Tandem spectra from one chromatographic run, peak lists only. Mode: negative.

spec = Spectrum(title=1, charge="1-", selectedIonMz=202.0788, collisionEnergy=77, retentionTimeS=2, ions=[(56.3359,100),(156.8315,100),(147.3434,98),(78.7075,86)])

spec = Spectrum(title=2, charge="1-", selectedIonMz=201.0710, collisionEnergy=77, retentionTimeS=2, ions=[(52.1114,100),(189.0039,93),(147.5043,91),(95.1690,89),(195.3455,89),(49.9329,85),(76.6810,85),(74.2434,84),(84.6323,81)])

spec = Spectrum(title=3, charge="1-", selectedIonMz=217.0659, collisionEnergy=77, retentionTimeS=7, ions=[(217.0659,100),(104.0496,8),(52.9404,6),(151.1203,6),(78.9314,6)])

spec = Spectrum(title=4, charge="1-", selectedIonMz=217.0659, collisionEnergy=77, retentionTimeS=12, ions=[(217.0661,100),(118.9102,9),(172.8926,8),(60.0315,8),(50.9405,8),(211.1586,8)])

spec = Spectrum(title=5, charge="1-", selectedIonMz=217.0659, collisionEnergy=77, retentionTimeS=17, ions=[(217.0658,100),(60.0090,9),(55.9844,8),(116.8947,8),(57.9419,8)])

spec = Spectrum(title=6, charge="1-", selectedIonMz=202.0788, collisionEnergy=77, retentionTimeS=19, ions=[(139.1760,100),(88.9813,84),(182.0526,80),(191.0834,76)])

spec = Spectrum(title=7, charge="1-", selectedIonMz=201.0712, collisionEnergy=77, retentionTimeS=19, ions=[(106.5124,100),(110.5907,90),(113.0527,89),(56.2400,89),(57.1831,88),(54.0499,84),(57.6481,84),(191.5380,83),(48.0713,76)])

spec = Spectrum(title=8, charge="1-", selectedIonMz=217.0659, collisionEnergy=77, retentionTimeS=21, ions=[(217.0660,100),(196.7901,9),(110.8569,9),(75.9887,9),(94.8810,9),(98.9159,8)])

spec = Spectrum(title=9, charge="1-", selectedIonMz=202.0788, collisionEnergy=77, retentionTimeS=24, ions=[(50.0781,100),(71.9408,88),(172.0375,87),(151.8425,81)])

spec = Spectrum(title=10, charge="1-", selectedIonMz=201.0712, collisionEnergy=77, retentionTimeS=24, ions=[(65.6911,100),(89.4057,97),(123.5706,87),(174.1637,85),(68.1450,84),(78.1771,79),(114.8474,74),(93.5362,74),(180.4388,71),(126.4546,71),(54.7813,70),(73.9516,70),(118.6529,69),(53.4509,68),(97.3716,67)])

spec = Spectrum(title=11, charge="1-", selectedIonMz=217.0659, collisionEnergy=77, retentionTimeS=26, ions=[(217.0658,100),(115.0375,9),(64.9552,7),(156.9964,7)])

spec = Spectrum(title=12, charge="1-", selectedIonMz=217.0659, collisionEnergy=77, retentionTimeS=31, ions=[(217.0660,100),(54.9317,8),(58.9375,7),(127.8713,6)])

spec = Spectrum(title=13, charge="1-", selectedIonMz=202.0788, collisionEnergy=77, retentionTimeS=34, ions=[(162.9769,100),(59.8967,89),(188.0686,86)])

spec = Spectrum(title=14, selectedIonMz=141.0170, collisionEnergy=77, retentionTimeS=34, ions=[(59.0139,100)])

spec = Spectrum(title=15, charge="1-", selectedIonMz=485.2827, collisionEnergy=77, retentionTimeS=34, ions=[(485.2811,100),(96.9602,26),(79.9574,16),(62.9642,8),(95.9524,5),(53.9208,4),(78.9591,3),(311.1696,2),(122.9760,1),(469.2513,1),(98.9561,1)])

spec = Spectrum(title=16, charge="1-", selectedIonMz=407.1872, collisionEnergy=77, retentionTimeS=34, ions=[(325.1847,100),(79.9574,20),(119.0504,8),(183.0122,6),(326.1875,3)])

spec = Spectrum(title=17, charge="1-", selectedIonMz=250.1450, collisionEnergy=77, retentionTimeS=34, ions=[(250.1450,100),(79.9575,9),(95.9524,3),(61.9884,2),(96.9602,2),(80.9653,1),(130.0234,1),(80.1116,1),(193.8531,1)])

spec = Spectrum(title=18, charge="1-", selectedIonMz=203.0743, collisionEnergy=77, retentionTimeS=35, ions=[(57.0502,100),(182.1799,90),(81.0672,75),(106.0523,72),(198.9139,65),(133.8697,65)])

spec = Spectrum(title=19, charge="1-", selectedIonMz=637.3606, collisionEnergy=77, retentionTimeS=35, ions=[(325.1847,100),(311.1690,90),(79.9574,39),(339.1995,21),(297.1533,18),(119.0504,12),(183.0123,10),(216.0098,2),(93.0341,2),(326.1873,2),(184.0196,2),(312.1728,2),(299.1498,1),(298.1559,1),(197.0274,1)])

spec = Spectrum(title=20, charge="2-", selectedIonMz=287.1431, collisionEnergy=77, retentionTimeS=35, ions=[(96.9602,100),(287.1431,50),(79.9574,25),(477.3257,16),(478.3286,4),(95.9524,3),(152.9866,1)])

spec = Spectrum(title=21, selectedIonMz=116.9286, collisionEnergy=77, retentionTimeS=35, ions=[(116.9287,100),(99.9259,31),(100.9261,2),(59.0139,1)])

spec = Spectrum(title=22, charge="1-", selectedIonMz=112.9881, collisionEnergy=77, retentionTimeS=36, ions=[(68.9958,100),(41.0033,73),(112.9886,37),(84.9932,21),(40.0192,2)])

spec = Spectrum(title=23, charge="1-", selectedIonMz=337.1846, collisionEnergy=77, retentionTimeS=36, ions=[(337.1848,100),(255.2332,34),(79.9574,20),(59.0139,14),(254.9068,11),(119.0504,3),(117.0347,2),(154.9475,2),(96.9603,1),(80.9652,1),(183.0126,1),(61.9885,1),(209.0282,1),(213.9064,1),(223.0285,1),(176.9297,1),(255.9058,1),(297.1540,1)])

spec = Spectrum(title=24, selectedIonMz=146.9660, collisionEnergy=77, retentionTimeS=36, ions=[(61.9884,100),(45.9935,3),(146.9662,2)])

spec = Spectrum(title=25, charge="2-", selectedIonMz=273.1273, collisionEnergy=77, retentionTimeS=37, ions=[(96.9601,100),(273.1273,48),(79.9574,23),(449.2943,17),(95.9524,4),(450.2978,4),(152.9861,1)])

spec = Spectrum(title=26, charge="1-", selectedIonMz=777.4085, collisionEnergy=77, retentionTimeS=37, ions=[(524.2776,100),(527.2858,73),(526.2826,59),(525.2794,51),(232.1334,24),(565.4527,18),(146.0888,17),(714.4013,17),(84.0931,16),(108.8497,16),(152.8572,15),(124.8676,14),(85.9570,13)])

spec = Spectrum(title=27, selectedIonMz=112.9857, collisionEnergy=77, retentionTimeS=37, ions=[(41.0033,100),(68.9958,74),(112.9884,59),(84.9931,32),(40.0193,2)])

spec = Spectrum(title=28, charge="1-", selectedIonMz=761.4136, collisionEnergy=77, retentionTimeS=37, ions=[(508.2825,100),(510.2877,67),(525.2800,56),(509.2851,52),(146.9662,51),(511.2899,49),(233.1379,33),(232.1346,30),(96.9603,27),(594.1408,23),(288.8442,22),(182.9624,21)])

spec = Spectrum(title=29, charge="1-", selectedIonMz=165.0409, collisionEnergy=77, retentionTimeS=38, ions=[(149.0096,100),(165.0409,31),(74.9908,30),(75.9622,9),(93.0014,9),(59.9673,5),(91.0221,5)])

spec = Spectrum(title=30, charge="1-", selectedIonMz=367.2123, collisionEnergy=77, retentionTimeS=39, ions=[(59.0139,100),(170.9856,47),(172.9825,43),(61.9884,17),(126.9957,14),(128.9930,11),(285.0446,9),(96.9603,4),(367.2166,3),(173.9863,3),(221.1548,2),(283.2631,2),(79.9574,2),(171.9886,2),(297.1085,2),(61.0442,1),(179.9452,1),(100.0826,1)])

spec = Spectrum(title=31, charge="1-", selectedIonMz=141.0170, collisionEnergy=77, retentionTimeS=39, ions=[(59.0139,100),(141.0172,1)])

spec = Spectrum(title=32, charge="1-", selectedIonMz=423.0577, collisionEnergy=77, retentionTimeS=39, ions=[(345.0104,100),(266.9641,8),(346.0112,3),(328.9800,2),(93.0347,2),(152.9681,1),(61.9884,1),(214.9841,1),(75.9624,1),(210.9563,1)])

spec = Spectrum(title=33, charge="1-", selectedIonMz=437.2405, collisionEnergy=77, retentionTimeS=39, ions=[(61.9884,100)])

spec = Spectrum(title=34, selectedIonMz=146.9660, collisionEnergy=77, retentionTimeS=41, ions=[(61.9884,100),(45.9935,3),(146.9661,2)])

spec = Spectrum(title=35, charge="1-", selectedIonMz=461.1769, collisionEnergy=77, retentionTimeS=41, ions=[(59.0138,100),(61.9883,6),(371.1453,2)])

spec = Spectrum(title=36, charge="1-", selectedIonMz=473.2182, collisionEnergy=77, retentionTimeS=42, ions=[(59.0139,100)])

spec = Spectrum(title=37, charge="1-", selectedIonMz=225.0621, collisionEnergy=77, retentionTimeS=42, ions=[(208.9764,100),(59.0139,54),(74.9908,20),(152.9681,18),(75.9623,13),(76.9700,10),(59.9673,7),(151.9237,6),(165.0409,5),(61.9884,5),(150.9890,4),(93.0014,4),(149.0096,4),(116.9470,3),(153.9395,2),(96.9602,2),(209.9756,2),(210.0697,2)])

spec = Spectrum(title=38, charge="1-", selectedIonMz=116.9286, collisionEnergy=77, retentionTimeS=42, ions=[(116.9287,100),(99.9258,31),(100.9259,1),(59.0138,1)])

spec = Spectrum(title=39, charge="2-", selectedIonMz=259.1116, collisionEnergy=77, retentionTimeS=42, ions=[(96.9601,100),(259.1116,46),(79.9574,30),(421.2631,14),(177.0560,6),(59.0140,6),(199.0068,4),(61.9884,3),(422.2652,2),(94.9807,2),(185.1549,2),(123.0454,2),(118.4706,2),(112.3649,2),(97.9596,2),(116.9288,2),(138.4915,2),(392.6452,2)])

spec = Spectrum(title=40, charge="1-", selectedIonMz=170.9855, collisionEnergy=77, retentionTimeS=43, ions=[(126.9958,100),(170.9856,88)])

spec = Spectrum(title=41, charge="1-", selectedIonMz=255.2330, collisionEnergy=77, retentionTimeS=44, ions=[(255.2331,100)])

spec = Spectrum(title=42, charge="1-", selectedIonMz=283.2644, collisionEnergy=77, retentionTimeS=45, ions=[(283.2645,100)])

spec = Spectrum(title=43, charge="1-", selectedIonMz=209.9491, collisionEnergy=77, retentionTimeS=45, ions=[(61.9884,100),(209.9491,28)])

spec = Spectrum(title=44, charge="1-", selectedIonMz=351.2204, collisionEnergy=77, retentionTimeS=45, ions=[(255.2332,100),(61.9884,32),(182.9303,6),(59.0140,5),(236.1059,4),(256.2369,3),(269.2498,3),(221.1553,3),(96.9603,3),(182.0461,3),(79.9576,2),(269.2122,2),(138.0566,2),(80.9653,2),(146.9661,2),(59.0856,2),(58.9538,2),(54.9959,2)])

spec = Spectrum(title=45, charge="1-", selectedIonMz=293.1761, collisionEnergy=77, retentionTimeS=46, ions=[(221.1547,100),(236.1054,81),(220.1469,55),(192.1156,7),(71.0139,7),(193.1598,7),(235.1339,4),(293.1768,4),(207.1389,3),(59.0139,3),(218.0946,2),(148.0530,2),(91.0401,2),(61.9884,2),(127.0766,2),(249.1861,2),(222.1584,2),(136.0894,2)])

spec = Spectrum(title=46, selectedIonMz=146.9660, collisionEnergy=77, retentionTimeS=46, ions=[(61.9884,100),(45.9935,3),(146.9661,2)])

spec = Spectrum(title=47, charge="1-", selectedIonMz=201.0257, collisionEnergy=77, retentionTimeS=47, ions=[(59.0139,100),(201.0256,11),(157.0356,7),(116.9286,5),(157.0063,3),(61.9884,3),(159.0146,2),(99.9259,1)])

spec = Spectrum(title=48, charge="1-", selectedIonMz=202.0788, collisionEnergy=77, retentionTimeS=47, ions=[(158.9774,100),(59.0139,39),(121.0296,14),(61.9884,12),(160.9569,6),(115.0403,4),(117.9289,4),(159.0033,3),(60.0173,1),(155.8889,1),(50.9802,1),(74.9645,1)])

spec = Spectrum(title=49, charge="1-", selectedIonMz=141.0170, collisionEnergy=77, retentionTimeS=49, ions=[(59.0139,100),(141.0169,1)])

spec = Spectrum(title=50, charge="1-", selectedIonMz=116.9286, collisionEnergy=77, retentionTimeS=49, ions=[(116.9286,100),(99.9258,29),(59.0139,2),(73.0295,1),(100.9262,1)])

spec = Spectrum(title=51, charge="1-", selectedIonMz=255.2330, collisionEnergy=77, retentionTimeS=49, ions=[(255.2330,100),(157.1234,1)])

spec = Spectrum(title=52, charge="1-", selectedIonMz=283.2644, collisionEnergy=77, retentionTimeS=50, ions=[(283.2643,100),(61.9884,1)])

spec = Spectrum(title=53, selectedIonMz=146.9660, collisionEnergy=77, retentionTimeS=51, ions=[(61.9884,100),(45.9935,4),(146.9662,1)])

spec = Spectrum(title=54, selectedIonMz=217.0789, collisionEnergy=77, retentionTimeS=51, ions=[(135.0759,100),(59.0139,26),(174.9924,5),(80.9652,3),(135.0456,3),(61.9884,2),(79.9575,2),(106.0776,2),(116.9287,1),(99.0064,1),(170.8875,1),(91.0402,1)])

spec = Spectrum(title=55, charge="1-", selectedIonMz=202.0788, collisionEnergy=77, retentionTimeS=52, ions=[(158.9774,100),(59.0138,10),(121.0297,5),(160.9569,3),(48.9589,2),(137.9412,2),(159.0244,2),(132.0655,2),(130.0756,2),(132.0777,2),(135.1409,2)])

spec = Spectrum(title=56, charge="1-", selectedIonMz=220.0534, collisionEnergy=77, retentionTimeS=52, ions=[(61.9884,100),(135.0760,18),(101.9809,6),(220.0536,1)])

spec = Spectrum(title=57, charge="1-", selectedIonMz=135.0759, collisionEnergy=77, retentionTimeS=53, ions=[(135.0760,100),(106.0776,3),(89.0429,2),(109.9421,2),(90.0827,1),(122.0988,1),(92.8926,1),(80.9654,1)])

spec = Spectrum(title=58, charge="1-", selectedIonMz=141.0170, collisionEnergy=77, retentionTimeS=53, ions=[(59.0139,100)])

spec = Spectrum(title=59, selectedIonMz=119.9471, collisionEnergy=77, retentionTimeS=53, ions=[(79.9574,100),(61.9884,50),(45.9935,5),(119.9472,3),(89.9656,3)])

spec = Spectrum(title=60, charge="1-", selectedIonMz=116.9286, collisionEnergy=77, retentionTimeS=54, ions=[(116.9286,100),(99.9258,30),(59.0139,1),(100.9260,1)])

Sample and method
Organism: Mus musculus
Mass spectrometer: Thermo orbitrap exploris 240
Time: 24 h
Genotype: MBC knockout
Treatment: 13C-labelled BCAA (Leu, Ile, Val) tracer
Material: differentiated brown adipocytes
This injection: Cell; chromatography: HILIC; ACQUITY UPLC BEH Amide (100 × 2.1mm, 1.7um)
Dataset: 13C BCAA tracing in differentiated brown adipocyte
